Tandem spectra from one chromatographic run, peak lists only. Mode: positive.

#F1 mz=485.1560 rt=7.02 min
**above 30% of base peak** 207.0670; 149.0249; 152.1096; 224.1671; 467.2269; 245.1286; 252.2000
**5-30%** 112.1131; 417.6941; 252.2185

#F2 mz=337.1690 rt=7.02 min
**above 30% of base peak** 319.1953; 249.1839; 319.1822; 208.0972; 238.1098; 83.0870; 238.1781; 123.0790; 227.1512; 193.1022

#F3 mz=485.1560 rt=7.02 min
**above 30% of base peak** 152.1080; 207.0632; 207.0718; 149.0302; 467.2420; 112.1118; 210.1503; 467.2271; 121.0695; 245.1457

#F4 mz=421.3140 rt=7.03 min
**above 30% of base peak** 403.3332; 321.2545
**5-30%** 404.3400; 363.2153; 421.3120; 149.0281; 149.0192; 333.2410; 207.0621; 403.2362

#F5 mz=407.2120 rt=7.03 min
**above 30% of base peak** 319.2216; 389.2214; 349.1913; 389.2416; 349.2066
**5-30%** 290.2177; 290.2061; 321.1543; 389.1954; 346.2441

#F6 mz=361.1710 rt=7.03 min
**above 30% of base peak** 303.1598; 256.2640; 261.2062; 190.0934; 205.0832; 315.1885; 261.1921; 135.0783
**5-30%** 263.1371; 189.0909

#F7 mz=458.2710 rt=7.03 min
**above 30% of base peak** 305.2119; 100.1126; 265.1203; 422.3290; 112.1144; 376.2157; 241.0934; 149.0262; 340.2415; 366.2260

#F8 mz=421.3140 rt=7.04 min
**above 30% of base peak** 403.3334; 321.2550
**5-30%** 149.0222; 403.2437; 363.2259; 403.2632; 404.2427; 207.0627; 359.2557; 333.2046

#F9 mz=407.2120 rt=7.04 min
**above 30% of base peak** 319.2173; 290.2144; 389.2303; 361.2386; 321.1451; 349.1960; 390.2993; 319.2302; 112.1099; 347.1896

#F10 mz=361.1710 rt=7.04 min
**above 30% of base peak** 303.1577; 190.0945; 261.2073; 136.0853; 343.1872; 256.2617; 189.0894; 135.0766
**5-30%** 205.0837; 301.1445

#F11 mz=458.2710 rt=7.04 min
**above 30% of base peak** 342.0721; 366.2299; 305.2121; 189.0619; 422.3304; 417.1890; 299.1933; 193.0481; 205.1213; 187.1058

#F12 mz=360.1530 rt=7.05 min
**above 30% of base peak** 135.0807; 189.0916
**5-30%** 107.0503; 161.0975; 303.1554
**below 5%** 190.0936; 205.0869; 136.0826; 343.1933; 121.0303

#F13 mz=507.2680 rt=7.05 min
**above 30% of base peak** 449.2554; 447.2626; 309.1469; 361.2798; 284.1845; 489.3207; 237.1192; 264.1537; 281.1097; 490.3528

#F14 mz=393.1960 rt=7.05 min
**above 30% of base peak** 182.1901
**5-30%** 229.1384; 333.2101; 335.2221; 311.2136
**below 5%** 335.1863; 375.2145; 218.1155; 254.2077; 236.1260

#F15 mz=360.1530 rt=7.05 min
**above 30% of base peak** 135.0809; 189.0915
**5-30%** 303.1550; 136.0876; 161.0957
**below 5%** 121.0304; 190.0933; 205.0862; 261.1936; 161.0618

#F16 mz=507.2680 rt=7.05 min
**above 30% of base peak** 292.1936; 449.2549; 247.1389; 393.1893; 267.1291; 345.1550; 489.2675; 264.1525; 109.0720; 489.3034

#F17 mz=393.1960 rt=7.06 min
**above 30% of base peak** 182.1901
**5-30%** 305.2089; 375.2136; 331.2237; 311.2080; 100.1115; 376.2840; 333.2009; 311.2233; 375.2614

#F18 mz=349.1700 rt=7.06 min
**above 30% of base peak** 261.1844; 303.1921
**5-30%** 291.1606; 331.1813; 123.0407; 331.1933; 262.1864; 287.1993; 332.1958; 291.1927

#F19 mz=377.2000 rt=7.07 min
**above 30% of base peak** 377.1957; 319.1880; 135.0806
**5-30%** 189.0894; 319.1999; 359.2159; 317.1720; 151.0826; 360.2130; 320.1831

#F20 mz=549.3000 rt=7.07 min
**above 30% of base peak** 426.7997; 435.7267; 195.0738; 468.2686; 379.3015; 270.1705; 304.1523; 531.3153; 182.1580; 112.1107

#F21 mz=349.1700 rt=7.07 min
**above 30% of base peak** 261.1829; 331.1916
**5-30%** 291.1578; 331.1787; 221.1186; 291.1992; 303.1897; 262.1869; 119.0906; 107.0882

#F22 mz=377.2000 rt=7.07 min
**above 30% of base peak** 377.1955; 319.1887
**5-30%** 359.2202; 320.1911; 278.2203; 319.1576; 112.1156; 360.2380; 189.0915; 293.1949

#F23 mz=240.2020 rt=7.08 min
**above 30% of base peak** 95.0860; 109.1011; 183.1764
**5-30%** 81.0704; 85.1026; 123.1173; 67.0546; 71.0846; 57.0700; 83.0851

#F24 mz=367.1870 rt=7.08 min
**above 30% of base peak** 112.1146; 307.1887; 349.2043; 286.2241; 144.1038; 209.0795; 131.0892; 177.1263; 240.2287; 309.1747

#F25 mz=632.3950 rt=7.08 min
**above 30% of base peak** 632.4010; 87.0434; 537.8176
**5-30%** 396.2000; 582.7979; 148.0741; 101.0622; 458.9714; 235.1512; 615.3652

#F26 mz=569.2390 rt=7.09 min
**above 30% of base peak** 112.1140; 552.3503; 363.8535; 314.2419; 447.1649; 551.2697; 312.1600; 207.0641; 365.1368; 404.1921

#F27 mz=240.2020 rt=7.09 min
**above 30% of base peak** 95.0858; 109.1007; 183.1758
**5-30%** 85.1018; 57.0704; 71.0851; 81.0703; 123.1158; 67.0538; 97.1013

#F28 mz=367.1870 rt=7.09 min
**above 30% of base peak** 286.1555; 311.1805; 203.1198; 107.0870; 163.1124; 285.1983; 349.1948; 91.0558; 123.0774; 149.0965

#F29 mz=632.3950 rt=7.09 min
**above 30% of base peak** 632.3978
**5-30%** 87.0451; 103.0462; 597.3237; 323.2234; 615.3062; 573.3817; 614.4105; 97.0679; 439.3650

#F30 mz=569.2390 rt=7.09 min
**above 30% of base peak** 447.1613; 389.3893; 240.2345; 297.1753; 551.1336; 511.1665; 552.3309; 552.3634
**5-30%** 112.1186; 524.3319

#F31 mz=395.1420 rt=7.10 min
**above 30% of base peak** 377.2247; 337.2032; 354.1628; 125.0609; 107.0919; 377.2449; 208.0738; 119.0912; 349.1905; 321.2226

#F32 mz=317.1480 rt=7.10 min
**above 30% of base peak** 235.1826; 276.1693; 126.1269; 235.1094; 259.1315; 234.1849; 236.1985; 271.1311
**5-30%** 140.0694; 144.0893

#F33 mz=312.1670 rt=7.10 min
**above 30% of base peak** 230.1174
**5-30%** 215.0938; 231.1227

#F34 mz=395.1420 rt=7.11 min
**above 30% of base peak** 313.2076; 261.1525; 255.1139; 250.1382; 313.1926; 112.1198; 181.0825; 355.1864; 225.0658; 112.1099

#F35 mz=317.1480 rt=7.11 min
**above 30% of base peak** 235.1887; 276.1648; 271.1431; 235.1048; 126.1261; 234.1843; 235.1502; 236.1507
**5-30%** 179.0699; 123.0959

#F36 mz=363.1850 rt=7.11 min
**above 30% of base peak** 305.1721; 345.2137; 235.1395; 105.0351; 261.1784; 237.1130; 303.1642; 159.1185; 301.2144; 275.1979

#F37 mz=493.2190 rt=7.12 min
**above 30% of base peak** 299.1282
**5-30%** 300.1309; 135.0812; 133.0866; 112.1168; 435.2791
**below 5%** 379.2203; 431.2908; 431.2725; 475.2240

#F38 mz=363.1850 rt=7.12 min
**above 30% of base peak** 305.1715; 305.1889; 235.1345
**5-30%** 275.2005; 289.1758; 179.0721; 231.1348; 237.1043; 187.1146; 345.1906

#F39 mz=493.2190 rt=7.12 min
**above 30% of base peak** 299.1270
**5-30%** 493.2163; 135.0818; 300.1314; 235.1827; 249.1031; 449.2914; 300.1487; 349.1580; 475.3039

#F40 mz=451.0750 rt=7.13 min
**above 30% of base peak** 229.0493; 207.0633; 207.0721; 112.1123; 393.2304; 410.1624; 171.0047
**5-30%** 149.0207; 391.2494; 389.2672

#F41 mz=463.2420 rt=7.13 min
**above 30% of base peak** 405.2238; 375.2513; 445.2514; 403.2051; 112.1123; 304.1891; 406.2279; 446.2735; 417.2511; 319.1793

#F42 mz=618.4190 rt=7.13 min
**above 30% of base peak** 618.4227; 133.0836; 117.0929
**5-30%** 600.2604; 390.2614; 112.1115; 147.1001; 504.1744; 601.4259; 538.3563

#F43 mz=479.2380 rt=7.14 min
**above 30% of base peak** 461.2570; 422.2509; 265.1203; 380.2496; 421.2173; 112.1144; 391.2506; 207.0620; 421.2598; 189.0545

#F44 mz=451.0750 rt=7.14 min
**above 30% of base peak** 229.0483; 207.0630; 393.2210; 171.0060; 207.0728; 393.2399; 112.1106; 393.2651
**5-30%** 149.0173; 434.2493

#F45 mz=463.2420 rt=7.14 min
**above 30% of base peak** 445.2536; 375.2473; 405.2132; 317.2128; 381.1354; 446.2493; 405.2294; 407.2050
**5-30%** 404.1774; 417.2582

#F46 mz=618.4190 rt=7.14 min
**above 30% of base peak** 133.0858; 147.1020; 175.1349; 418.2674; 249.1798; 449.1366; 362.1487; 177.1188; 510.2893; 161.1226

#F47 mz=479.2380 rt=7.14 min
**above 30% of base peak** 112.1105; 391.2449; 419.2030; 295.7214; 409.2315; 444.2486; 337.7452; 419.2442; 391.2882; 417.2654

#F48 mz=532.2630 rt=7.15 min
**above 30% of base peak** 112.1120; 246.1553; 234.1654; 445.2781; 474.2474; 351.1967; 173.1158; 514.3400; 515.3515; 180.1064

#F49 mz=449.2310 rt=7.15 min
**above 30% of base peak** 361.2376; 391.2047; 229.0541; 431.2691; 431.2448; 389.1984; 390.1847
**5-30%** 390.2412; 99.0887; 227.1064

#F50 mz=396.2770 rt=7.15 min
**above 30% of base peak** 104.1082
**5-30%** 237.1473; 396.2737; 112.1132; 107.0845; 223.1387; 123.0789
**below 5%** 100.1149; 149.0967; 165.1298

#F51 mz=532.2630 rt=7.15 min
**above 30% of base peak** 365.1290; 123.0868; 515.2647; 317.1810; 321.1957; 112.1138; 202.1164; 528.7349; 307.1579; 460.3144

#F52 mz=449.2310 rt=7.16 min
**above 30% of base peak** 361.2401; 112.1144; 431.2448; 391.2431; 431.2757; 181.0699; 431.2934; 391.2114; 379.2240; 409.2379

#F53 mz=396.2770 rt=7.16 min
**above 30% of base peak** 104.1073
**5-30%** 237.1636; 298.1920; 237.1517; 112.1103; 255.1008; 361.1985; 105.1072; 240.2135; 315.2129

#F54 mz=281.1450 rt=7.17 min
**above 30% of base peak** 235.1695; 263.1647
**5-30%** 236.1720; 264.1664; 220.1468
**below 5%** 137.0987

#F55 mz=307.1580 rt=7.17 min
**above 30% of base peak** 249.1451
**5-30%** 151.0771; 151.0690; 106.0668; 307.1584; 109.0691; 107.0919; 123.0817; 289.2397; 121.1022

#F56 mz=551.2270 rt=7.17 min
**above 30% of base peak** 299.1307; 450.2697; 112.1180; 300.1469; 180.0752; 147.1133; 533.2015; 363.1094
**5-30%** 313.1392; 411.2680

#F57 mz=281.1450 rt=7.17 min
**above 30% of base peak** 235.1696; 263.1641
**5-30%** 236.1736; 264.1677; 220.1462
**below 5%** 137.0970; 264.1805

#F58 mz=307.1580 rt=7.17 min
**above 30% of base peak** 249.1450
**5-30%** 121.1003; 133.0984; 289.2266; 135.1193; 183.0365; 95.0839; 159.1239; 208.1400; 83.0921

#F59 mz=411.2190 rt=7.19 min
**above 30% of base peak** 411.2143; 189.0599; 173.1360; 114.0950; 351.1914; 112.1095; 329.2318; 173.0932; 195.1091; 330.1877

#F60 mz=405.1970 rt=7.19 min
**above 30% of base peak** 347.1818; 317.2088; 261.1447; 405.1910; 364.1849; 387.2090; 387.2235; 112.1157; 123.0797
**5-30%** 365.1698

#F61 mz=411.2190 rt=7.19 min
**above 30% of base peak** 112.1114; 121.1019; 257.1789; 394.3180; 300.2087; 215.1218; 123.0780; 189.0577; 183.1167; 77.0477

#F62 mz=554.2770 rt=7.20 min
**above 30% of base peak** 299.1287
**5-30%** 133.0868; 135.0835; 300.1426; 89.0608; 300.1275; 343.1562
**below 5%** 161.1032; 537.2662

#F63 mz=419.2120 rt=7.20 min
**above 30% of base peak** 319.2390; 261.1547; 331.2233; 361.2038; 401.3164
**5-30%** 361.1899; 112.1142; 337.1855; 331.2401; 401.2439

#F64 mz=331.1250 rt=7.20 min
**above 30% of base peak** 291.1648; 250.1832; 307.1297; 119.0922; 123.0824; 232.1353; 93.0693; 203.0656; 270.2474; 150.1282

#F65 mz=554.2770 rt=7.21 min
**above 30% of base peak** 299.1283
**5-30%** 300.1344; 135.0804; 133.0860; 89.0616
**below 5%** 343.1520; 133.0935; 112.1120; 411.2309; 536.2711

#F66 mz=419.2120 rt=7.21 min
**above 30% of base peak** 317.2177; 331.2248; 361.2046; 401.2284; 319.2512; 319.2338; 401.3116; 275.1668; 401.3319; 361.1877

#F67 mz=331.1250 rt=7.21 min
**above 30% of base peak** 107.0872; 250.1779; 249.1528; 123.0803; 225.1295; 250.1918; 83.0531; 119.0875; 187.0846; 229.1167

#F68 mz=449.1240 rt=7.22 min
**above 30% of base peak** 337.0258; 393.0851
**5-30%** 431.2402; 391.2034; 389.2301; 338.0280; 413.2737; 394.0865; 149.0303; 112.1140

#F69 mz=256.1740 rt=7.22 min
**above 30% of base peak** 150.1281; 185.1187; 199.1352; 107.0495
**5-30%** 227.1644; 213.1551; 186.1241; 150.1401; 212.1476; 198.1260

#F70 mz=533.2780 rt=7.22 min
**above 30% of base peak** 433.2345; 433.2626; 207.0682; 174.0686; 397.1890; 175.1110; 275.1966; 452.2241; 299.2068; 524.8539

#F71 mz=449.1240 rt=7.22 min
**above 30% of base peak** 337.0251; 393.0869
**5-30%** 392.2306; 112.1125; 256.2729; 391.2066; 163.0189; 394.0942; 233.1215; 389.2324

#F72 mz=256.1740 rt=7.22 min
**above 30% of base peak** 185.1216; 199.1373
**5-30%** 107.0495; 227.1679; 150.1286; 212.1398; 226.1630; 213.1497; 198.1269; 186.1286

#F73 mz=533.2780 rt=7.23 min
**above 30% of base peak** 533.2769
**5-30%** 433.2450; 482.7919
**below 5%** 473.2914; 434.2382; 112.1108; 435.2747; 492.2383; 252.2432; 461.2797

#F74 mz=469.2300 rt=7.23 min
**above 30% of base peak** 237.1127; 209.1174
**5-30%** 159.0769; 238.1165; 181.0504; 293.1754
**below 5%** 210.1218; 265.1810; 191.1064; 141.0675

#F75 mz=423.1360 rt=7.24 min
**above 30% of base peak** 203.1787; 133.1029; 107.0871; 135.1184; 109.1022; 147.1182; 121.1014; 187.1492; 189.1620; 163.1496

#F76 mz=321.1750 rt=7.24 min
**above 30% of base peak** 263.1670; 121.1050
**5-30%** 145.0997; 264.1691; 111.0497; 175.1212; 304.2183; 123.0818; 291.1677; 197.0499

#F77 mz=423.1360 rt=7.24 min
**above 30% of base peak** 203.1807; 133.1008; 149.1339; 201.1662; 119.0854; 217.1952; 189.1654; 121.1024; 423.1418; 123.1182

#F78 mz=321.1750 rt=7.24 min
**above 30% of base peak** 263.1631
**5-30%** 275.2078; 175.1116; 108.0926; 107.0866; 149.1018; 222.1210; 109.0639; 123.1101; 173.1331

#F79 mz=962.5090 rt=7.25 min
**above 30% of base peak** 962.5015; 889.9678; 733.3088; 889.4857; 890.4752
**5-30%** 808.4408; 808.9446; 735.9254; 816.9476; 734.3121

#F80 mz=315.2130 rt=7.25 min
**above 30% of base peak** 233.1655
**5-30%** 234.1688; 151.0869; 218.1453
**below 5%** 151.0928; 206.1509; 124.0751; 124.0815; 315.2084; 159.0844

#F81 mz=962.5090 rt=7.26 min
**above 30% of base peak** 962.5093; 733.3156; 889.4678
**5-30%** 889.9665; 808.4455; 724.8182; 735.9159; 733.8234; 720.4287; 660.2872

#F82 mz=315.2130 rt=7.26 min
**above 30% of base peak** 233.1660
**5-30%** 234.1729; 151.0855; 124.0718; 136.0686; 218.1450; 136.0618
**below 5%** 124.0794; 135.0761; 152.0915

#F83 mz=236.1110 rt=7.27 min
**above 30% of base peak** 221.1203
**5-30%** 222.1211; 208.1114; 222.1320; 220.1112
**below 5%** 123.0849; 206.1048; 117.0747; 207.1117; 91.0546

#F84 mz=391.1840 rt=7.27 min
**above 30% of base peak** 333.2071; 373.2414; 333.1763; 333.1628; 329.2081; 373.1999
**5-30%** 355.2326; 332.1972; 253.1396; 331.1879

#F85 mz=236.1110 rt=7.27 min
**above 30% of base peak** 221.1207
**5-30%** 222.1242; 220.1135
**below 5%** 81.0734; 206.1042; 208.1132; 207.1052; 109.0704

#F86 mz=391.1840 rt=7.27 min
**above 30% of base peak** 373.2075; 251.1268; 333.1643; 331.1909; 253.1515; 163.0771; 205.1207; 374.2580; 303.1887; 111.0514

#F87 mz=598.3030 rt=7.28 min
**above 30% of base peak** 299.1275
**5-30%** 133.0876; 300.1302; 581.2891; 135.0811
**below 5%** 581.3939; 343.1512; 300.1458; 112.1168; 265.1059

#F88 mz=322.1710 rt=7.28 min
**above 30% of base peak** 166.0523; 248.1278
**5-30%** 138.0523; 304.1899; 222.1144; 114.0191; 166.1221; 180.1035; 135.0795; 240.1688

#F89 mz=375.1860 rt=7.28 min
**above 30% of base peak** 317.1761; 248.2225; 287.1981; 357.2054; 288.2231
**5-30%** 149.1134; 237.1124; 357.2260; 200.0437; 318.1852

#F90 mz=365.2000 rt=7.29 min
**above 30% of base peak** 365.1960; 347.2252; 305.1554; 173.1366; 193.1269; 279.1278; 348.2349; 348.2164; 347.2110; 307.1882

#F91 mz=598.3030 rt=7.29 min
**above 30% of base peak** 299.1376; 299.1227; 133.0868; 89.0607; 300.1308; 592.6763; 581.2891
**5-30%** 541.8188; 580.3137; 581.3736

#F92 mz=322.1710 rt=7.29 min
**above 30% of base peak** 166.0515; 248.1296
**5-30%** 138.0560; 196.0930; 222.1109; 121.1021; 149.0978; 111.0515; 119.0877; 180.1025

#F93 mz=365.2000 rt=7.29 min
**above 30% of base peak** 365.1990; 305.1705; 347.2358; 210.1218; 347.2177
**5-30%** 307.1920; 347.2765; 252.1384; 307.2190; 348.2330

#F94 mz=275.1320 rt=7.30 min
**above 30% of base peak** 230.0991; 107.0860; 193.1758; 179.0392; 123.0889; 162.1263; 192.1710; 110.1085; 233.1928; 136.0714

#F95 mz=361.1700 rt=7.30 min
**above 30% of base peak** 273.1813; 303.1613; 343.1851; 320.2203
**5-30%** 299.1939; 205.0809; 315.1936; 299.2042; 274.1949; 205.0896

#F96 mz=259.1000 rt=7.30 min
**above 30% of base peak** 160.1160; 241.1511; 159.0847; 201.1501; 174.1315; 172.1101; 245.1254; 119.0886; 109.1019; 242.1612

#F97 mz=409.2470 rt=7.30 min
**above 30% of base peak** 101.0584; 351.2108
**5-30%** 321.2396; 391.2477; 327.2036; 367.2224; 236.0910; 165.0944; 327.2237; 270.1234

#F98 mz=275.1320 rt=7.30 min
**above 30% of base peak** 193.1803; 230.0979; 261.1605; 259.2459; 97.0770; 119.0834; 91.0583; 105.0696; 149.0619; 145.1029

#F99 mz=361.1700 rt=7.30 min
**above 30% of base peak** 273.1802; 343.1904; 299.1983; 344.1898; 320.2175; 303.1570; 315.1924
**5-30%** 279.1266; 274.1908; 135.0845

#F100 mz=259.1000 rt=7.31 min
**above 30% of base peak** 145.1049; 146.0825; 241.1094; 128.0664; 161.0647; 107.0917; 156.0925; 121.0260; 91.0562; 185.1439

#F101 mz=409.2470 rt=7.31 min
**above 30% of base peak** 101.0591; 351.2231; 101.0689
**5-30%** 133.1027; 391.2424; 270.1110; 211.1036; 392.3228; 322.2540; 392.2543

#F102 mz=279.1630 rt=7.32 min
**above 30% of base peak** 201.0472
**5-30%** 202.0519; 107.0874; 152.1408
**below 5%** 83.0869; 208.1097; 135.1150; 173.0482; 93.0724; 264.1714

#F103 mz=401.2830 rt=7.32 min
**above 30% of base peak** 121.0290; 319.2390
**5-30%** 259.0963; 237.1591; 320.2386; 219.1498; 213.0895; 241.0803; 123.0446; 241.0931

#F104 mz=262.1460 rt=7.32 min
**above 30% of base peak** 246.1236; 247.1190; 133.1003; 246.1080; 248.1289; 206.0820
**5-30%** 146.1046; 109.0794; 109.0645; 191.0881

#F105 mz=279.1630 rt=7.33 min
**above 30% of base peak** 201.0474
**5-30%** 202.0502; 265.1836
**below 5%** 202.0641; 222.1264; 107.0857

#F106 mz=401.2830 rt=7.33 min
**above 30% of base peak** 121.0288; 259.0963
**5-30%** 213.0911; 319.2410; 241.0871; 123.0441; 121.0650
**below 5%** 165.0545; 215.1069

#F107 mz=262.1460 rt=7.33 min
**above 30% of base peak** 262.1428; 246.1172; 247.1221
**5-30%** 203.1333; 206.0811; 135.0805; 137.0992; 233.1128; 91.0557; 115.0568

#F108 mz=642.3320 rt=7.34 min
**above 30% of base peak** 299.1266
**5-30%** 300.1309; 133.0851; 642.3356; 625.3195; 343.1511; 177.1131; 89.0603; 431.2097; 135.0834

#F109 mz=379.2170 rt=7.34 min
**above 30% of base peak** 321.2032; 361.2336; 235.1681; 322.2046; 220.1712; 317.2118
**5-30%** 215.1230; 304.1938; 278.1751; 127.0783

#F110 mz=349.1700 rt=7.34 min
**above 30% of base peak** 261.1833; 291.1559; 97.0703; 305.2175; 331.2019; 109.0673; 83.0520; 304.2053; 159.1216; 188.1140

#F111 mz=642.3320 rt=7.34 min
**above 30% of base peak** 299.1303; 642.3284
**5-30%** 133.0898; 625.3434; 343.1527; 625.3190; 135.0790; 488.8025; 389.2864; 89.0632

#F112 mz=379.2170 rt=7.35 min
**above 30% of base peak** 321.2051
**5-30%** 178.1305; 236.1620; 235.1728; 322.2127; 361.2329; 304.1852; 135.0807; 319.1850; 178.1231

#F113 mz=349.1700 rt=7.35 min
**above 30% of base peak** 261.1844; 135.0838; 267.1469; 161.0959; 112.1180; 276.1012; 139.0132; 322.1920; 290.2022; 332.2009

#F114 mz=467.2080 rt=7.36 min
**above 30% of base peak** 139.0515; 449.2252; 121.0391
**5-30%** 121.0469; 450.2325; 409.2636; 379.2974; 449.2804; 145.1018; 112.1123

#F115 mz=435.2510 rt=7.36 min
**above 30% of base peak** 139.0519; 377.2304; 417.2675
**5-30%** 417.2462; 347.2589; 121.0402; 375.2152; 107.0888; 123.0847; 141.1255

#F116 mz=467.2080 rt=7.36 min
**above 30% of base peak** 139.0503; 449.2130
**5-30%** 467.2026; 449.2872; 409.2717; 388.1656; 391.2994; 450.2200; 121.0387; 305.2060

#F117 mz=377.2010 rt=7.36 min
**above 30% of base peak** 319.1906; 359.2205; 115.0572
**5-30%** 159.1133; 123.0811; 315.2363; 277.2306; 193.0979; 172.0912; 109.0640

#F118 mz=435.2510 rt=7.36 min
**above 30% of base peak** 139.0509
**5-30%** 417.2636; 112.1126; 377.2296; 121.0367; 417.2465; 347.2550; 375.2268; 417.2201; 95.0643

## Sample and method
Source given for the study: cover crops
Preparation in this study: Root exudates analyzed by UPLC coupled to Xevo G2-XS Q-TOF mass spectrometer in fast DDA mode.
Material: root exudate
Title: CoverCrop RootExudates LCMS/MS DDA
Tags: cover crops
